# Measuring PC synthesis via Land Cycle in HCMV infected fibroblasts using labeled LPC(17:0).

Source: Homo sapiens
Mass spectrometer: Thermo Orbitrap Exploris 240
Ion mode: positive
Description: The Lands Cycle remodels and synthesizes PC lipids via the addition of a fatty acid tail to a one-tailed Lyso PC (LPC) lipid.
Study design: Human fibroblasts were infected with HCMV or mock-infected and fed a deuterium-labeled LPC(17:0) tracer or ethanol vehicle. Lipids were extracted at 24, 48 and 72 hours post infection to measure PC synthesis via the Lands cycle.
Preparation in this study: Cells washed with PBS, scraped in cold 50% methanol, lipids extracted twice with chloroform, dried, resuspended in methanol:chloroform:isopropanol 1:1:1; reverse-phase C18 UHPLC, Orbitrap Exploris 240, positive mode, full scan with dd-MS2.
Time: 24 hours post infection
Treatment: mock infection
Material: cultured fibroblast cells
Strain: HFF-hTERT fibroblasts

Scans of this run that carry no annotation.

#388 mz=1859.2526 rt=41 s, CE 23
202.089, 100
266.668, 54
442.015, 53
525.988, 55
917.805, 57
1409.617, 58

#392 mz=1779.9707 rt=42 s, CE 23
173.098, 100
189.818, 82
189.909, 82
199.054, 86
228.936, 84
241.744, 84
334.161, 88
362.980, 78
1317.909, 90
1774.193, 89

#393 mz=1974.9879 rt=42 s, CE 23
268.202, 96
400.187, 77
505.872, 86
892.738, 79
945.989, 95
953.303, 80
1008.425, 97
1513.565, 100
1524.257, 81

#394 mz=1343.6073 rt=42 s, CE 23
160.921, 86
172.889, 78
425.465, 99
632.210, 100
666.963, 98
1062.300, 88

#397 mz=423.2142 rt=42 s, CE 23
82.945, 9
143.971, 8
202.890, 7
283.290, 9
423.214, 100

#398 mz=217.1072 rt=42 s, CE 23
119.071, 17
136.149, 17
155.070, 20
158.047, 18
217.107, 100

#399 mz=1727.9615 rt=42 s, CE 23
191.406, 91
216.753, 93
239.308, 83
242.099, 96
255.087, 77
415.131, 100
720.446, 91

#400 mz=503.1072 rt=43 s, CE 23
104.003, 30
149.045, 45
167.056, 32
239.095, 31
281.051, 55
299.062, 64
306.951, 26
415.036, 100
477.466, 26

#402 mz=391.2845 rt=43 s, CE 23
70.911, 77
74.108, 88
84.899, 79
113.010, 81
151.980, 76
167.869, 85
203.884, 100
206.025, 88
244.270, 87

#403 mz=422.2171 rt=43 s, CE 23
63.842, 86
118.417, 92
168.168, 90
247.452, 84
253.005, 100

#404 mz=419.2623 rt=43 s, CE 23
54.959, 94
54.961, 86
116.013, 85
246.048, 88
381.031, 100

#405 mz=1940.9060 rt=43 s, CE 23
194.320, 82
221.220, 66
337.224, 84
384.717, 78
597.644, 77
727.892, 94
739.453, 100
1174.120, 78
1499.961, 80

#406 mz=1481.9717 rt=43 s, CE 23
199.898, 94
270.853, 89
1012.356, 94
1049.213, 100

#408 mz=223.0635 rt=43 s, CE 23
106.070, 13
218.830, 11
223.063, 100

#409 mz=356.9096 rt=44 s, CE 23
51.061, 60
53.948, 63
131.040, 65
202.066, 100

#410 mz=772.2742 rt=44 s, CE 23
206.874, 89
267.276, 100
274.063, 94
418.064, 98
434.296, 89
476.540, 100
535.016, 90
676.954, 88

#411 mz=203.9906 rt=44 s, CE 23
88.978, 14
153.003, 13
203.991, 100

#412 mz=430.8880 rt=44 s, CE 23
74.901, 44
88.894, 43
91.058, 50
194.240, 45
243.008, 42
360.028, 57
361.026, 100
387.986, 42

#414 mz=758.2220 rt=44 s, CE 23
80.948, 5
85.940, 4
117.070, 4
132.130, 4
149.045, 6
152.978, 4
167.056, 14
221.084, 10
225.043, 6
234.956, 4
239.095, 18
281.051, 28
295.103, 7
299.062, 100
341.018, 10
355.070, 45
359.029, 36
415.036, 38
429.089, 57
503.108, 49
543.124, 5
692.723, 5
758.220, 8

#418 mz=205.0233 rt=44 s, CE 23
88.978, 20
105.000, 9
128.137, 9
166.029, 11
205.023, 100

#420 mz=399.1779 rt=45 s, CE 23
231.961, 3
340.769, 3
391.355, 3
399.178, 100

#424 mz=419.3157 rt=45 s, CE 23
61.025, 57
202.065, 100
218.095, 48
226.206, 56
374.007, 49
410.175, 49

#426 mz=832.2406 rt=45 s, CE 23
107.967, 11
194.169, 14
214.098, 11
221.084, 19
239.095, 22
281.053, 14
299.062, 35
326.930, 11
343.249, 11
355.070, 100
359.027, 14
363.995, 12
415.037, 19
429.089, 18
433.075, 11
579.279, 11

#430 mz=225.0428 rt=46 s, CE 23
88.978, 37
138.138, 31
196.007, 33
225.043, 100

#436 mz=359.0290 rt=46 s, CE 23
104.080, 94
172.870, 87
173.191, 87
233.112, 96
290.763, 100

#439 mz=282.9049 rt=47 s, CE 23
133.145, 78
141.914, 89
227.972, 100

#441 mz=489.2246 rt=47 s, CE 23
62.085, 7
71.086, 9
75.954, 7
239.834, 7
248.267, 7
284.702, 7
418.996, 10
489.225, 100

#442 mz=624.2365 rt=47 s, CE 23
88.978, 86
102.891, 100
179.229, 76
205.253, 71
599.103, 67

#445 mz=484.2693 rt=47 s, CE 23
57.905, 31
88.979, 30
107.884, 32
180.794, 31
278.914, 32
352.312, 34
365.815, 32
390.316, 38
420.162, 34
484.276, 100

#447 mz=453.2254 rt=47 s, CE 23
151.105, 22
171.173, 22
202.066, 31
314.674, 21
453.224, 100

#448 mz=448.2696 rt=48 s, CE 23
63.086, 71
63.968, 71
78.878, 83
141.002, 85
149.845, 82
199.991, 81
302.366, 100

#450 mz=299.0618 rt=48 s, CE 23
54.002, 53
68.889, 54
299.063, 100

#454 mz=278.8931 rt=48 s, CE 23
56.942, 96
87.025, 91
97.854, 89
180.000, 85
253.273, 100

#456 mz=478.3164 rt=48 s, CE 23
78.008, 88
84.336, 77
86.183, 86
100.245, 90
124.147, 100
137.546, 83
186.732, 97
230.573, 95
297.989, 80

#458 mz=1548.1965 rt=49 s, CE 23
197.877, 98
205.237, 88
205.847, 96
229.009, 86
252.496, 92
260.063, 100
353.711, 86
458.641, 97
981.278, 92
1155.675, 98

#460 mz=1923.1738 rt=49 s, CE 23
150.572, 67
258.791, 68
261.068, 65
291.560, 65
345.728, 67
490.797, 71
520.995, 68
1132.902, 77
1826.758, 100

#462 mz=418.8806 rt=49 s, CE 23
64.071, 90
78.886, 93
108.852, 88
128.984, 83
263.111, 100
336.383, 87

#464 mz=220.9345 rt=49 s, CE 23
90.977, 100
138.896, 22
155.137, 23

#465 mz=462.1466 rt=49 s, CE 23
53.055, 39
55.979, 44
78.101, 41
120.926, 47
150.835, 42
202.089, 100

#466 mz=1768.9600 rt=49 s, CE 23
159.846, 79
170.170, 87
174.935, 94
188.338, 85
201.384, 86
261.536, 100
349.752, 94
358.763, 89
378.046, 81
448.137, 87
474.953, 85
778.482, 89
998.156, 96

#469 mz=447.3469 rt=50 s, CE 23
60.709, 78
82.618, 76
111.324, 76
131.200, 77
208.606, 100
238.756, 85
329.310, 83
349.535, 77
380.836, 97

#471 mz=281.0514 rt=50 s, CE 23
73.778, 57
82.328, 56
147.091, 60
163.743, 64
209.181, 72
227.292, 62
239.519, 54
281.052, 100

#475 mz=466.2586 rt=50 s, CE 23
57.018, 93
102.876, 100
144.849, 85
216.026, 98
412.475, 90

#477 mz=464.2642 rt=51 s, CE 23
101.923, 17
155.997, 18
158.933, 18
203.085, 100
403.332, 20
448.870, 22

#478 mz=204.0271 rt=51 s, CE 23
61.007, 13
88.978, 16
151.994, 16
204.027, 100

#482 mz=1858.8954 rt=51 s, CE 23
183.860, 61
202.089, 100
252.364, 62
336.420, 57
452.395, 62
514.031, 66
988.962, 62
1177.606, 66

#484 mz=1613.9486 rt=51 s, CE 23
189.007, 90
246.257, 87
310.635, 97
350.335, 93
353.974, 100
436.783, 83

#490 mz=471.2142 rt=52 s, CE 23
56.897, 19
58.081, 19
143.938, 19
205.252, 20
471.214, 100

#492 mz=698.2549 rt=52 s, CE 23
75.069, 57
124.151, 59
177.997, 59
183.214, 61
217.993, 55
221.084, 70
240.084, 66
295.104, 100
369.121, 75
376.029, 55
395.296, 63
439.691, 63
467.119, 68
539.431, 66

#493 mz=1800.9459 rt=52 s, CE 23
201.419, 89
222.462, 81
238.906, 95
304.781, 100
332.386, 89
367.920, 83
368.611, 90
423.033, 97
459.444, 92
594.678, 83
670.560, 93

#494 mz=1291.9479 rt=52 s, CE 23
151.901, 55
202.089, 100
316.755, 64
751.145, 59
